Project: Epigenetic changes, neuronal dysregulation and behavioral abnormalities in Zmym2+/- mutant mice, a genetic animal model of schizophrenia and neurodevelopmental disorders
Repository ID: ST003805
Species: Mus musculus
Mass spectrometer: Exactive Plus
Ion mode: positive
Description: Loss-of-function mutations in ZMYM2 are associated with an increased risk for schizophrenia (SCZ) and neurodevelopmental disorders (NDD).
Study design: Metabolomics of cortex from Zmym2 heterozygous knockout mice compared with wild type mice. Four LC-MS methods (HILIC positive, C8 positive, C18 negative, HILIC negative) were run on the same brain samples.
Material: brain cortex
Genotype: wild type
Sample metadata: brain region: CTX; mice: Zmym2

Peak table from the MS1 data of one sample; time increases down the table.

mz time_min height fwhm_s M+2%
436.309 4.62 5.1e5 4 -
354.337 4.62 1.3e5 4 -
392.785 4.62 1.0e5 3 -
480.837 4.63 1.9e5 3 -
236.084 4.63 7.9e4 4 -
330.301 4.63 4.5e5 6 -
252.046 4.63 3.1e5 97 -
419.277 4.64 6.6e5 3 -
375.251 4.64 5.2e5 3 -
411.323 4.64 3.9e5 3 -
485.348 4.64 3.4e5 3 -
463.304 4.64 3.3e5 3 -
455.349 4.64 1.5e5 3 -
508.334 4.64 8.5e4 2 -
315.181 4.64 8.1e4 3 -
856.591 4.64 7.4e4 4 -
428.338 4.64 6.5e5 3 -
353.269 4.64 6.4e5 4 -
472.364 4.64 4.7e5 3 -
271.154 4.64 3.7e5 3 -
352.283 4.64 3.0e5 3 -
551.357 4.64 1.1e5 2 -
365.194 4.65 6.7e5 3 -
516.391 4.65 1.5e5 3 -
405.264 4.65 1.3e5 7 -
518.336 4.65 8.6e4 3 -
381.168 4.65 7.6e4 3 -
377.236 4.65 3.8e5 3 -
269.139 4.65 2.9e5 3 -
507.330 4.65 2.3e5 3 -
374.254 4.65 2.1e5 3 -
399.218 4.65 1.4e5 3 -
417.331 4.65 1.3e5 3 -
529.374 4.65 9.4e4 5 -
440.268 4.65 7.9e4 3 -
520.341 4.66 1.5e5 4 -
422.291 4.66 1.1e5 7 -
482.406 4.66 9.8e4 3 -
398.364 4.68 2.5e5 5 -
302.938 4.68 8.6e4 109 -
410.258 4.68 1.9e5 4 -
236.060 4.68 8.9e4 25 -
385.155 4.69 2.0e5 2 -
236.062 4.69 7.6e4 3 -
655.236 4.69 7.5e4 3 -
566.323 4.69 2.9e5 3 -
394.215 4.69 2.0e5 3 -
590.323 4.69 1.8e5 3 -
363.173 4.69 1.5e5 3 -
343.285 4.69 1.2e5 4 -
399.273 4.69 1.1e5 3 -
414.298 4.69 1.0e5 3 -
236.084 4.69 8.0e4 6 -
415.213 4.69 2.4e5 3 -
570.258 4.69 2.0e5 3 -
421.226 4.69 1.1e5 3 -
394.317 4.69 7.6e4 3 -
329.269 4.69 7.5e4 4 -
337.236 4.70 1.1e5 4 -
270.280 4.70 8.9e4 3 -
548.276 4.70 3.2e5 3 -
311.295 4.70 2.6e5 4 -
315.254 4.70 7.2e4 5 -
358.332 4.71 1.9e5 3 -
361.273 4.72 7.2e4 5 -
331.261 4.72 1.9e5 3 -
273.258 4.72 1.5e5 3 -
524.276 4.72 1.5e5 3 -
546.258 4.72 9.0e4 3 -
316.285 4.73 4.2e5 5 -
309.241 4.73 1.4e5 6 -
440.374 4.73 1.1e5 10 -
386.363 4.73 7.5e4 7 -
339.290 4.74 1.6e5 6 -
314.269 4.74 1.5e5 3 -
397.332 4.74 8.6e4 11 -
350.304 4.74 3.8e5 4 -
267.269 4.74 1.1e5 5 -
298.275 4.74 8.4e4 4 -
328.322 4.75 5.1e5 3 -
410.213 4.75 2.9e5 3 -
229.217 4.75 2.8e5 3 -
456.369 4.75 1.6e5 24 -
310.311 4.75 1.4e5 3 -
307.262 4.75 1.2e5 6 -
243.232 4.75 7.7e4 3 -
283.311 4.76 2.8e5 3 -
393.223 4.76 9.1e4 3 -
387.206 4.76 8.3e4 2 -
495.191 4.76 7.5e4 3 -
526.412 4.77 9.8e4 50 -
284.267 4.77 8.1e4 5 -
379.239 4.78 7.4e5 3 -
520.341 4.78 4.2e5 3 -
250.087 4.78 3.4e5 3 -
384.194 4.78 1.7e5 4 -
393.254 4.78 1.5e5 3 -
471.273 4.78 7.3e4 30 -
384.260 4.78 1.7e5 5 -
362.212 4.78 1.0e5 3 -
283.264 4.79 4.2e5 5 -
323.257 4.79 2.2e5 5 -
265.253 4.79 1.4e5 5 -
342.337 4.79 8.0e4 7 -
389.216 4.79 7.2e4 4 -
253.214 4.80 1.5e5 4 -
395.278 4.80 1.2e5 3 -
297.279 4.80 9.1e4 5 -
340.285 4.80 1.5e5 7 -
402.322 4.80 9.5e4 5 -
370.369 4.81 9.5e4 4 -
720.491 4.81 9.2e4 4 -
275.087 4.81 2.4e5 3 -
331.150 4.81 9.8e4 3 -
360.348 4.81 8.6e4 3 -
518.323 4.82 3.5e5 3 -
344.316 4.82 1.4e5 7 -
688.522 4.82 1.4e5 4 -
385.296 4.82 8.6e4 6 -
313.178 4.82 1.3e5 3 -
736.522 4.82 9.3e4 6 -
560.417 4.82 4.5e5 7 9
337.201 4.82 3.4e5 3 -
600.469 4.82 3.3e5 3 -
632.438 4.82 2.4e5 3 -
523.247 4.82 2.0e5 3 -
692.495 4.82 1.4e5 7 -
584.396 4.82 1.4e5 3 -
676.465 4.82 1.3e5 4 -
407.338 4.82 1.2e5 3 -
292.285 4.82 1.1e5 3 -
554.289 4.82 1.1e5 3 -
558.381 4.82 8.9e4 3 -
467.280 4.82 7.8e4 3 -
384.311 4.83 7.4e5 7 -
319.285 4.83 6.8e5 3 -
336.311 4.83 6.5e5 3 -
516.391 4.83 6.1e5 7 7
275.259 4.83 6.0e5 3 -
556.443 4.83 5.9e5 3 -
604.443 4.83 3.5e5 6 -
648.470 4.83 2.3e5 6 -
644.496 4.83 1.8e5 4 -
423.309 4.83 1.0e5 4 -
351.181 4.83 8.2e4 3 -
455.337 4.83 7.9e4 5 -
439.343 4.83 7.9e4 9 -
363.311 4.83 4.5e5 3 -
402.395 4.83 3.4e5 3 -
588.412 4.83 2.6e5 4 -
355.285 4.83 1.5e5 4 -
411.312 4.83 1.4e5 7 -
457.401 4.83 1.2e5 3 -
386.327 4.83 1.1e5 4 -
236.062 4.83 7.7e4 8 -
544.385 4.84 3.4e5 3 -
380.351 4.84 1.3e5 3 -
295.264 4.84 1.3e5 13 -
454.294 4.84 1.1e5 3 -
411.173 4.84 1.0e5 3 -
312.363 4.84 7.0e5 3 -
327.290 4.84 3.4e5 6 -
335.256 4.84 2.0e5 8 -
377.267 4.84 9.8e4 4 -
306.301 4.84 8.9e4 6 -
367.285 4.84 8.6e4 6 -
327.254 4.85 2.7e5 6 -
500.359 4.85 4.3e5 4 -
367.246 4.85 2.9e5 6 -
337.274 4.85 1.1e5 4 -
236.084 4.85 8.4e4 9 -
444.300 4.85 8.1e4 3 -
286.275 4.86 1.3e5 4 -
305.248 4.86 7.9e4 3 -
456.333 4.86 5.4e5 3 -
369.301 4.86 3.6e5 4 -
351.290 4.86 1.8e5 4 -
252.046 4.86 3.1e5 30 -
421.342 4.86 2.5e5 4 -
236.060 4.86 8.5e4 32 -
399.359 4.87 6.8e5 3 -
242.248 4.87 1.6e5 4 -
333.279 4.87 1.1e5 4 -
234.951 4.87 7.6e4 54 -
358.242 4.88 4.3e5 3 -
412.306 4.88 3.5e5 4 -
353.306 4.88 1.9e5 4 -
370.332 4.88 1.4e5 4 -
385.179 4.88 1.5e5 3 -
546.357 4.89 1.0e5 3 -
363.197 4.89 1.5e5 4 -
488.326 4.89 1.3e5 3 -
439.304 4.90 7.9e4 3 -
340.322 4.90 9.6e4 3 -
298.347 4.90 8.7e4 3 -
399.311 4.90 7.9e4 11 -
452.396 4.91 8.7e4 3 -
532.353 4.92 1.2e5 3 -
374.304 4.92 2.0e5 4 -
309.241 4.92 1.4e5 3 -
